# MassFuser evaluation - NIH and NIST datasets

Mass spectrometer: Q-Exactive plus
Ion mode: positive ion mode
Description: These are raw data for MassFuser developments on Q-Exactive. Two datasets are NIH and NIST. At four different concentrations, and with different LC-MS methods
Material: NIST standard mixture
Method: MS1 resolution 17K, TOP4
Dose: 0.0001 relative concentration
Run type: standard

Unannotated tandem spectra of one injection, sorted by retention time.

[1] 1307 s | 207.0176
* Peak: 73.0650, Intensity: 6
* Peak: 83.0607, Intensity: 7
* Peak: 84.0448, Intensity: 4
* Peak: 109.1507, Intensity: 4
* Peak: 115.9643, Intensity: 100
* Peak: 124.0873, Intensity: 15
* Peak: 133.9747, Intensity: 28
* Peak: 148.0874, Intensity: 19
* Peak: 165.1134, Intensity: 53
* Peak: 165.9911, Intensity: 16
* Peak: 166.0981, Intensity: 17
* Peak: 184.0021, Intensity: 9
* Peak: 188.8698, Intensity: 4
* Peak: 190.0969, Intensity: 9

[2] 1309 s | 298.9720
* Peak: 90.9768, Intensity: 29
* Peak: 162.9980, Intensity: 100
* Peak: 184.8893, Intensity: 4
* Peak: 230.9853, Intensity: 3

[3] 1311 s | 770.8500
* Peak: 90.9767, Intensity: 34
* Peak: 158.9645, Intensity: 59
* Peak: 197.1753, Intensity: 4
* Peak: 226.9517, Intensity: 100
* Peak: 362.9262, Intensity: 8
* Peak: 460.6660, Intensity: 5

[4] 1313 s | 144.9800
* Peak: 62.9295, Intensity: 17
* Peak: 103.9557, Intensity: 12
* Peak: 121.9663, Intensity: 100
* Peak: 122.9699, Intensity: 1
* Peak: 144.9823, Intensity: 4

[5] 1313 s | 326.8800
* Peak: 84.0888, Intensity: 2
* Peak: 90.9768, Intensity: 100
* Peak: 158.9646, Intensity: 11
* Peak: 190.9704, Intensity: 2
* Peak: 319.3690, Intensity: 2

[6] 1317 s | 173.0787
* Peak: 59.0610, Intensity: 3
* Peak: 89.0713, Intensity: 5
* Peak: 130.0613, Intensity: 26
* Peak: 131.0813, Intensity: 23
* Peak: 173.0787, Intensity: 100

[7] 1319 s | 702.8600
* Peak: 59.0497, Intensity: 3
* Peak: 90.9769, Intensity: 56
* Peak: 158.9643, Intensity: 48
* Peak: 207.0180, Intensity: 3
* Peak: 226.9518, Intensity: 100
* Peak: 317.1475, Intensity: 4
* Peak: 362.9269, Intensity: 12
* Peak: 378.3816, Intensity: 3
* Peak: 378.8318, Intensity: 3
* Peak: 396.7919, Intensity: 4
* Peak: 536.7452, Intensity: 3
* Peak: 635.3193, Intensity: 3
* Peak: 655.9030, Intensity: 3
* Peak: 688.4205, Intensity: 3

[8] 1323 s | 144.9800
* Peak: 62.9295, Intensity: 15
* Peak: 103.9556, Intensity: 12
* Peak: 121.9662, Intensity: 100
* Peak: 122.9700, Intensity: 1
* Peak: 144.9823, Intensity: 4

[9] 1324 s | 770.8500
* Peak: 78.0685, Intensity: 4
* Peak: 85.8926, Intensity: 4
* Peak: 90.9768, Intensity: 42
* Peak: 158.9642, Intensity: 53
* Peak: 165.9843, Intensity: 5
* Peak: 175.9976, Intensity: 5
* Peak: 226.9517, Intensity: 100
* Peak: 362.9267, Intensity: 12
* Peak: 719.0211, Intensity: 6

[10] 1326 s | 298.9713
* Peak: 55.0152, Intensity: 2
* Peak: 90.9767, Intensity: 35
* Peak: 95.0108, Intensity: 2
* Peak: 135.0031, Intensity: 3
* Peak: 162.9980, Intensity: 100
* Peak: 184.8889, Intensity: 4

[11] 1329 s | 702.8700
* Peak: 59.0498, Intensity: 4
* Peak: 73.0286, Intensity: 3
* Peak: 86.8668, Intensity: 3
* Peak: 90.9766, Intensity: 53
* Peak: 117.1206, Intensity: 3
* Peak: 158.9644, Intensity: 54
* Peak: 176.0732, Intensity: 3
* Peak: 226.9520, Intensity: 100
* Peak: 263.2019, Intensity: 3
* Peak: 362.9283, Intensity: 15
* Peak: 430.9168, Intensity: 5
* Peak: 453.5219, Intensity: 3

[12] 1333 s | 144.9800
* Peak: 62.9295, Intensity: 16
* Peak: 80.9395, Intensity: 1
* Peak: 103.9556, Intensity: 13
* Peak: 121.9662, Intensity: 100
* Peak: 122.9699, Intensity: 1
* Peak: 144.9823, Intensity: 4

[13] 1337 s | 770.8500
* Peak: 55.8906, Intensity: 3
* Peak: 90.9767, Intensity: 52
* Peak: 158.9641, Intensity: 55
* Peak: 175.9884, Intensity: 4
* Peak: 226.9519, Intensity: 100
* Peak: 362.9261, Intensity: 15
* Peak: 490.1043, Intensity: 4
* Peak: 761.2191, Intensity: 4

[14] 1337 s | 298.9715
* Peak: 90.9767, Intensity: 34
* Peak: 95.0105, Intensity: 2
* Peak: 112.9879, Intensity: 2
* Peak: 135.0028, Intensity: 3
* Peak: 162.9980, Intensity: 100
* Peak: 184.8892, Intensity: 3
* Peak: 230.9854, Intensity: 4
* Peak: 245.9686, Intensity: 2

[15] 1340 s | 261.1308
* Peak: 56.0552, Intensity: 2
* Peak: 58.0657, Intensity: 10
* Peak: 59.0608, Intensity: 3
* Peak: 189.0921, Intensity: 3
* Peak: 261.1309, Intensity: 100

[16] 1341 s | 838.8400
* Peak: 90.9770, Intensity: 41
* Peak: 158.9643, Intensity: 52
* Peak: 226.9514, Intensity: 100
* Peak: 368.9337, Intensity: 5
* Peak: 430.9118, Intensity: 8

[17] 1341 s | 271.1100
* Peak: 56.0881, Intensity: 10
* Peak: 83.1145, Intensity: 11
* Peak: 135.0026, Intensity: 100
* Peak: 148.0876, Intensity: 10
* Peak: 162.9987, Intensity: 22
* Peak: 225.1093, Intensity: 13
* Peak: 230.1408, Intensity: 16

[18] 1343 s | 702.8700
* Peak: 56.9405, Intensity: 1
* Peak: 59.0497, Intensity: 2
* Peak: 90.9767, Intensity: 35
* Peak: 158.9642, Intensity: 47
* Peak: 186.1236, Intensity: 2
* Peak: 226.9518, Intensity: 100
* Peak: 294.9383, Intensity: 4
* Peak: 362.9268, Intensity: 12
* Peak: 513.0941, Intensity: 2

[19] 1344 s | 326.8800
* Peak: 90.9767, Intensity: 100
* Peak: 138.8311, Intensity: 2
* Peak: 158.9641, Intensity: 13
* Peak: 201.2471, Intensity: 2

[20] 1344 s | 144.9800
* Peak: 62.9295, Intensity: 17
* Peak: 103.9556, Intensity: 13
* Peak: 121.9662, Intensity: 100
* Peak: 122.9699, Intensity: 1
* Peak: 144.9823, Intensity: 4

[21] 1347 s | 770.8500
* Peak: 90.9767, Intensity: 50
* Peak: 121.8335, Intensity: 3
* Peak: 158.9644, Intensity: 55
* Peak: 226.9517, Intensity: 100
* Peak: 227.9552, Intensity: 3
* Peak: 333.4048, Intensity: 4
* Peak: 335.3825, Intensity: 3
* Peak: 362.9281, Intensity: 16

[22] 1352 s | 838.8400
* Peak: 50.0799, Intensity: 4
* Peak: 88.8960, Intensity: 5
* Peak: 90.9769, Intensity: 36
* Peak: 158.9638, Intensity: 51
* Peak: 164.0348, Intensity: 4
* Peak: 173.8532, Intensity: 4
* Peak: 186.1493, Intensity: 5
* Peak: 226.9517, Intensity: 100
* Peak: 280.7223, Intensity: 5
* Peak: 362.9245, Intensity: 8
* Peak: 430.9153, Intensity: 9
* Peak: 454.0873, Intensity: 6
* Peak: 495.7058, Intensity: 5
* Peak: 595.3455, Intensity: 5

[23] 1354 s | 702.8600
* Peak: 59.0496, Intensity: 3
* Peak: 90.9767, Intensity: 46
* Peak: 158.9642, Intensity: 53
* Peak: 200.1723, Intensity: 2
* Peak: 226.9518, Intensity: 100
* Peak: 294.9388, Intensity: 3
* Peak: 362.9280, Intensity: 12

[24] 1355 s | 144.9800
* Peak: 62.9295, Intensity: 17
* Peak: 103.9556, Intensity: 13
* Peak: 121.9662, Intensity: 100
* Peak: 122.9698, Intensity: 2
* Peak: 144.9822, Intensity: 3

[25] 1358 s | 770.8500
* Peak: 90.9767, Intensity: 52
* Peak: 95.9677, Intensity: 3
* Peak: 153.1723, Intensity: 3
* Peak: 158.9641, Intensity: 56
* Peak: 226.9518, Intensity: 100
* Peak: 248.2412, Intensity: 3
* Peak: 362.9266, Intensity: 11
* Peak: 415.4610, Intensity: 3
* Peak: 430.9142, Intensity: 6
* Peak: 738.2812, Intensity: 3
* Peak: 746.4552, Intensity: 3

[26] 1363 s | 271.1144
* Peak: 61.9120, Intensity: 2
* Peak: 70.9321, Intensity: 3
* Peak: 135.0029, Intensity: 34
* Peak: 225.1094, Intensity: 4
* Peak: 230.1395, Intensity: 4
* Peak: 271.1151, Intensity: 100

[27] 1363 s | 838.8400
* Peak: 60.0610, Intensity: 2
* Peak: 90.9766, Intensity: 35
* Peak: 128.8731, Intensity: 4
* Peak: 158.9646, Intensity: 36
* Peak: 175.1723, Intensity: 3
* Peak: 226.9520, Intensity: 100
* Peak: 362.9256, Intensity: 19
* Peak: 430.9112, Intensity: 6

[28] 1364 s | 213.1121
* Peak: 88.0758, Intensity: 2
* Peak: 119.0597, Intensity: 2
* Peak: 195.0915, Intensity: 2
* Peak: 213.1136, Intensity: 100

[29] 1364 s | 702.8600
* Peak: 53.9236, Intensity: 1
* Peak: 65.9070, Intensity: 2
* Peak: 76.0083, Intensity: 2
* Peak: 90.9767, Intensity: 47
* Peak: 154.1639, Intensity: 2
* Peak: 158.9643, Intensity: 60
* Peak: 163.9900, Intensity: 2
* Peak: 226.9517, Intensity: 100
* Peak: 241.9959, Intensity: 2
* Peak: 294.9397, Intensity: 3
* Peak: 312.9458, Intensity: 2
* Peak: 319.9470, Intensity: 2
* Peak: 362.9266, Intensity: 14
* Peak: 387.9993, Intensity: 2

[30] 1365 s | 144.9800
* Peak: 62.9295, Intensity: 17
* Peak: 103.9556, Intensity: 12
* Peak: 121.9662, Intensity: 100
* Peak: 122.9698, Intensity: 1
* Peak: 144.9822, Intensity: 3
